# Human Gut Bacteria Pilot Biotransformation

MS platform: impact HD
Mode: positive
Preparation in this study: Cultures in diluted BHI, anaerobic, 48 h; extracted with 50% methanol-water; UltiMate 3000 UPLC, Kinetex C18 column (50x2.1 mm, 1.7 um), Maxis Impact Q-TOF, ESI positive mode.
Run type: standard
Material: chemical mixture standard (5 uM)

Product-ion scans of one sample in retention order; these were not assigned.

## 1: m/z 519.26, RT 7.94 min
**big peaks (over 40%)** 519.26
**mid-size peaks (10 to 40%)** 517.37
**small peaks (up to 10%)** 184.86	176.03	177.06	517.29	123.00	335.17	172.95	181.05	519.40	186.97	197.05	185.86

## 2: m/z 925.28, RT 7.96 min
**big peaks (over 40%)** 355.06	371.09
**mid-size peaks (10 to 40%)** 356.06	429.08	299.04	359.01	445.11	223.04	297.07	372.09	284.99	357.05	373.08	430.08

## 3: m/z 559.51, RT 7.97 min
**big peaks (over 40%)** 559.51
**small peaks (up to 10%)** 104.95	295.14	559.12	519.25	312.28	559.40	183.03	209.92	559.37	166.98	557.42

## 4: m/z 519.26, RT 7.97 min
**big peaks (over 40%)** 519.26
**mid-size peaks (10 to 40%)** 184.86	517.39
**small peaks (up to 10%)** 137.02	175.00	519.35	217.06	186.96	80.90	277.12	162.02	353.15

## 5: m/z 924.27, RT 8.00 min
**big peaks (over 40%)** 355.06	371.09
**mid-size peaks (10 to 40%)** 299.04	356.06	359.02	429.08	372.09	445.11	223.04	373.08	357.05	300.04	430.08	360.02

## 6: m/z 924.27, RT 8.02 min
**big peaks (over 40%)** 355.06	371.09
**mid-size peaks (10 to 40%)** 299.04	356.06	429.08	359.02	357.06	223.04	445.11	372.09	430.08	360.02	284.99	373.09

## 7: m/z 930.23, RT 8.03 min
**big peaks (over 40%)** 930.23	355.06	357.05	356.06
**mid-size peaks (10 to 40%)** 359.02	371.09	372.09	361.02	299.04	373.09	358.06	223.04	301.04	284.99

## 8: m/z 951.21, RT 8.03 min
**big peaks (over 40%)** 541.12	542.12
**mid-size peaks (10 to 40%)** 433.07	543.12	467.09	615.14	434.07	507.09	616.14	617.14	544.11	468.10
**small peaks (up to 10%)** 509.09	435.07

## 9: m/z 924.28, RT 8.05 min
**big peaks (over 40%)** 355.06	371.09	359.02
**mid-size peaks (10 to 40%)** 299.05	356.06	429.08	357.05	223.04	445.11	430.08	300.04	284.99	373.08	372.09

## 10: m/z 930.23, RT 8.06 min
**big peaks (over 40%)** 930.23	357.06	355.06
**mid-size peaks (10 to 40%)** 356.06	299.05	373.09	361.01	371.09	360.01	301.04	359.02	358.05	223.04	431.08

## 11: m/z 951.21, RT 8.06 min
**big peaks (over 40%)** 541.12	542.12	467.09
**mid-size peaks (10 to 40%)** 433.07	543.11	507.09	434.07	615.14	617.13	616.13	468.09
**small peaks (up to 10%)** 359.05	435.06	691.15

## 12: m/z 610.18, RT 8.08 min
**big peaks (over 40%)** 355.06	239.07
**mid-size peaks (10 to 40%)** 299.05	284.99	356.06	357.06	167.02	418.99	149.01	240.07	285.99	415.03	300.04
**small peaks (up to 10%)** 241.07

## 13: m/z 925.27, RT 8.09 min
**big peaks (over 40%)** 355.06	371.09
**mid-size peaks (10 to 40%)** 429.08	356.06	299.05	359.02	223.04	372.09	445.12	284.99	357.06	430.08	431.08	373.08

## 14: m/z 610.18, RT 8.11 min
**big peaks (over 40%)** 355.06	299.04	239.07
**mid-size peaks (10 to 40%)** 284.99	356.06	167.02	418.99	357.06	149.01	240.07	221.06	72.99	415.03	300.04

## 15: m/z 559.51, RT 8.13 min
**big peaks (over 40%)** 559.51
**small peaks (up to 10%)** 559.42	337.09	184.86	209.92	104.94	293.12	107.92

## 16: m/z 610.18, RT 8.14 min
**big peaks (over 40%)** 355.06	239.07	299.04	284.99
**mid-size peaks (10 to 40%)** 356.06	167.02	357.05	418.99	149.01	415.02	344.96	300.05	285.99	221.06

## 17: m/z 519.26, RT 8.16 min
**big peaks (over 40%)** 519.26
**mid-size peaks (10 to 40%)** 517.36	186.97
**small peaks (up to 10%)** 196.96	132.95	403.30	516.40	516.44	438.19	437.18	263.14

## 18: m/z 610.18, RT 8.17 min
**big peaks (over 40%)** 355.06	239.07	299.04	284.99
**mid-size peaks (10 to 40%)** 356.06	167.02	357.05	418.99	149.01	300.05	240.07	221.06	285.99
**small peaks (up to 10%)** 415.03

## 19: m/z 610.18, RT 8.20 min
**big peaks (over 40%)** 355.06	239.07	299.04
**mid-size peaks (10 to 40%)** 284.99	356.06	167.02	418.99	357.05	149.01	415.03	300.05	240.07
**small peaks (up to 10%)** 221.06	285.99

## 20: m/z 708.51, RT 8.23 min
**big peaks (over 40%)** 607.39	551.33	663.45	495.26
**mid-size peaks (10 to 40%)** 608.39	552.33	496.27	664.46
**small peaks (up to 10%)** 665.46	609.39	439.20	708.52	553.34	337.10

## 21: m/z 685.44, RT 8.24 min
**big peaks (over 40%)** 685.44

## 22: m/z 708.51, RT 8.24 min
**big peaks (over 40%)** 607.39	551.33	663.45	495.26
**mid-size peaks (10 to 40%)** 664.46	552.33	608.39	496.26
**small peaks (up to 10%)** 665.46	609.40	553.33	439.20	708.51	705.38

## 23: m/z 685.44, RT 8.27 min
**big peaks (over 40%)** 685.44

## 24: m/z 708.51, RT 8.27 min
**big peaks (over 40%)** 607.39	551.33	663.46	495.26	608.39
**mid-size peaks (10 to 40%)** 664.46	552.33	496.26
**small peaks (up to 10%)** 439.19	665.46	609.39	440.20	553.33	708.52

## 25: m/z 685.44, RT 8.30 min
**big peaks (over 40%)** 685.44

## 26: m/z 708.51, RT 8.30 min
**big peaks (over 40%)** 551.33	607.39	663.46	495.26	608.39
**mid-size peaks (10 to 40%)** 664.46	552.33	496.26
**small peaks (up to 10%)** 665.46	609.40	439.19	553.33	440.20	666.46

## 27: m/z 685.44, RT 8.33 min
**big peaks (over 40%)** 685.44

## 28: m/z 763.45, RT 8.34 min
**big peaks (over 40%)** 685.44
**mid-size peaks (10 to 40%)** 686.44	687.44
**small peaks (up to 10%)** 100.07	102.08	688.45	607.38

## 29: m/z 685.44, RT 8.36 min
**big peaks (over 40%)** 685.44

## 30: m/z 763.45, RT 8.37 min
**big peaks (over 40%)** 685.44	686.44
**mid-size peaks (10 to 40%)** 687.44
**small peaks (up to 10%)** 100.07	102.08	663.45	607.39	703.45	688.45

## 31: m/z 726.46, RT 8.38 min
**big peaks (over 40%)** 685.44	686.44
**mid-size peaks (10 to 40%)** 687.44
**small peaks (up to 10%)** 688.45	703.45

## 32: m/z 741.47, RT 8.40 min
**big peaks (over 40%)** 685.44	607.39	551.32	663.46	495.26
**mid-size peaks (10 to 40%)** 552.33	608.39	686.44	664.46	496.26	439.19
**small peaks (up to 10%)** 609.39	741.59	553.33

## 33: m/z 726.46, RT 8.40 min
**big peaks (over 40%)** 685.44	686.44
**mid-size peaks (10 to 40%)** 687.44
**small peaks (up to 10%)** 688.45	703.45

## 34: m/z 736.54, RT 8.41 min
**big peaks (over 40%)** 551.32	607.39	495.26	663.46
**mid-size peaks (10 to 40%)** 74.04	552.33	439.20	608.40	664.46
**small peaks (up to 10%)** 496.26	72.03	609.41

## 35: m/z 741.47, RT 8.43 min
**big peaks (over 40%)** 607.39	685.44	551.33	495.26	663.45	686.44	608.39
**mid-size peaks (10 to 40%)** 552.33	664.46	496.27
**small peaks (up to 10%)** 609.40	439.19	553.33	665.46

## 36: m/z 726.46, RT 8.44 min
**big peaks (over 40%)** 685.44	686.44
**mid-size peaks (10 to 40%)** 687.44
**small peaks (up to 10%)** 688.45	703.45

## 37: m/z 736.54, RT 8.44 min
**big peaks (over 40%)** 607.39	551.33	495.26	663.45
**mid-size peaks (10 to 40%)** 74.04	664.46	439.20	552.33	608.39	496.26
**small peaks (up to 10%)** 72.03	736.54	685.45	76.02

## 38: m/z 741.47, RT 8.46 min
**big peaks (over 40%)** 685.44	551.33	607.40	663.46	495.26
**mid-size peaks (10 to 40%)** 552.33	686.44	608.39	664.46	496.26	439.19
**small peaks (up to 10%)** 687.44	553.34	665.46

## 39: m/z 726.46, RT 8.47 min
**big peaks (over 40%)** 685.44	686.44
**mid-size peaks (10 to 40%)** 687.44
**small peaks (up to 10%)** 688.45	703.45

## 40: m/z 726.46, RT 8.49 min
**big peaks (over 40%)** 685.44	686.44
**mid-size peaks (10 to 40%)** 687.44
**small peaks (up to 10%)** 688.44	703.45

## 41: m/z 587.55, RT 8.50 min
**big peaks (over 40%)** 587.55
**small peaks (up to 10%)** 565.91	331.93	189.02	267.10	333.14	585.52	141.21

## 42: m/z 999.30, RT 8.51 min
**big peaks (over 40%)** 355.06	371.09	337.09	429.08	299.05
**mid-size peaks (10 to 40%)** 356.06	359.01	372.09	357.05	445.11	223.04	430.08	297.06	685.44

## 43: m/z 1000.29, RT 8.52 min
**big peaks (over 40%)** 355.06	371.09	356.06	337.09
**mid-size peaks (10 to 40%)** 359.02	299.04	429.08	445.11	372.09	357.05	430.08	360.02	373.09	297.07

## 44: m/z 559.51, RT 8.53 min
**big peaks (over 40%)** 559.51
**small peaks (up to 10%)** 559.43	559.36	557.29	132.95	557.42	557.49	387.13	427.24	237.08

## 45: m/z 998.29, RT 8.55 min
**big peaks (over 40%)** 355.06	371.09
**mid-size peaks (10 to 40%)** 429.08	337.09	299.04	356.06	359.01	223.04	445.11	357.05	372.09	430.08	239.07	297.07

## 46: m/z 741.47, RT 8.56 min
**big peaks (over 40%)** 685.44	607.39	551.33	663.45	495.26
**mid-size peaks (10 to 40%)** 608.39	686.44	496.27	664.46	552.33	553.33
**small peaks (up to 10%)** 497.27	609.40	665.46

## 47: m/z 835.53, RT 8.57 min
**big peaks (over 40%)** 173.05
**mid-size peaks (10 to 40%)** 685.44	686.44
**small peaks (up to 10%)** 174.05	355.06	356.05	687.44	175.00	299.04	175.05	373.07

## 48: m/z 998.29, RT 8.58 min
**big peaks (over 40%)** 355.06	371.09
**mid-size peaks (10 to 40%)** 337.09	299.04	359.02	429.08	356.06	445.11	372.09	357.06	223.04	430.08	297.06	373.09

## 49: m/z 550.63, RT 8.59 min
**big peaks (over 40%)** 550.62
**small peaks (up to 10%)** 298.33	550.34	359.24	209.05	205.02	197.05	399.13	307.12	293.12	104.94

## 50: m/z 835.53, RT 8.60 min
**big peaks (over 40%)** 173.05
**mid-size peaks (10 to 40%)** 685.44	686.44
**small peaks (up to 10%)** 355.06	687.45	176.03	592.39	609.25	299.04	132.96

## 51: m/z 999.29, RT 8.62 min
**big peaks (over 40%)** 355.06	371.09	337.09	429.08	356.06
**mid-size peaks (10 to 40%)** 299.04	357.06	359.02	372.09	223.04	373.08	445.11	284.99	338.09

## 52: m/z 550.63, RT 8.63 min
**big peaks (over 40%)** 550.62
**small peaks (up to 10%)** 298.33	123.00	550.34	137.02

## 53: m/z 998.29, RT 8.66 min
**big peaks (over 40%)** 355.06	337.09	299.04	371.09
**mid-size peaks (10 to 40%)** 429.08	359.01	356.06	223.04	445.11	357.06	430.08	373.08	372.09
**small peaks (up to 10%)** 297.07

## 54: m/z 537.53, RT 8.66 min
**big peaks (over 40%)** 282.26
**mid-size peaks (10 to 40%)** 281.28	283.26	299.29
**small peaks (up to 10%)** 223.07	237.09	193.06	221.09	175.00	535.27	537.25	300.29	307.13	534.38

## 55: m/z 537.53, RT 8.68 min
**big peaks (over 40%)** 282.26
**mid-size peaks (10 to 40%)** 299.29	281.27	283.26
**small peaks (up to 10%)** 300.29	537.24	254.22	123.00	537.36	262.23	535.33	284.27	365.12	184.86

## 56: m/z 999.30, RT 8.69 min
**big peaks (over 40%)** 355.06	371.09	337.09	429.08	359.02	356.06
**mid-size peaks (10 to 40%)** 299.05	445.11	223.04	357.05	372.09	430.09	225.02	239.07

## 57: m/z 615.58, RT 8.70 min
**big peaks (over 40%)** 615.58
**mid-size peaks (10 to 40%)** 559.52	560.52
**small peaks (up to 10%)** 613.56	357.14	615.49	197.04	175.00	184.86	181.05	357.05	349.18

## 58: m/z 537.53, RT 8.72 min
**big peaks (over 40%)** 282.26
**mid-size peaks (10 to 40%)** 299.29	283.26	281.28
**small peaks (up to 10%)** 181.05	196.96	104.95	283.10	262.23	477.24	365.15	481.23	323.13	284.27

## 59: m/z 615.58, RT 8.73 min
**big peaks (over 40%)** 615.58
**mid-size peaks (10 to 40%)** 559.52	613.55
**small peaks (up to 10%)** 175.00	560.52	179.08	181.05	527.36	121.02	176.04	615.47	353.14	559.41	613.45

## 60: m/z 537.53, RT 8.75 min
**big peaks (over 40%)** 282.26
**mid-size peaks (10 to 40%)** 281.28	283.26	262.24	299.29	256.24
**small peaks (up to 10%)** 284.28	337.09	181.05	535.35	269.08	300.29	153.02	193.06
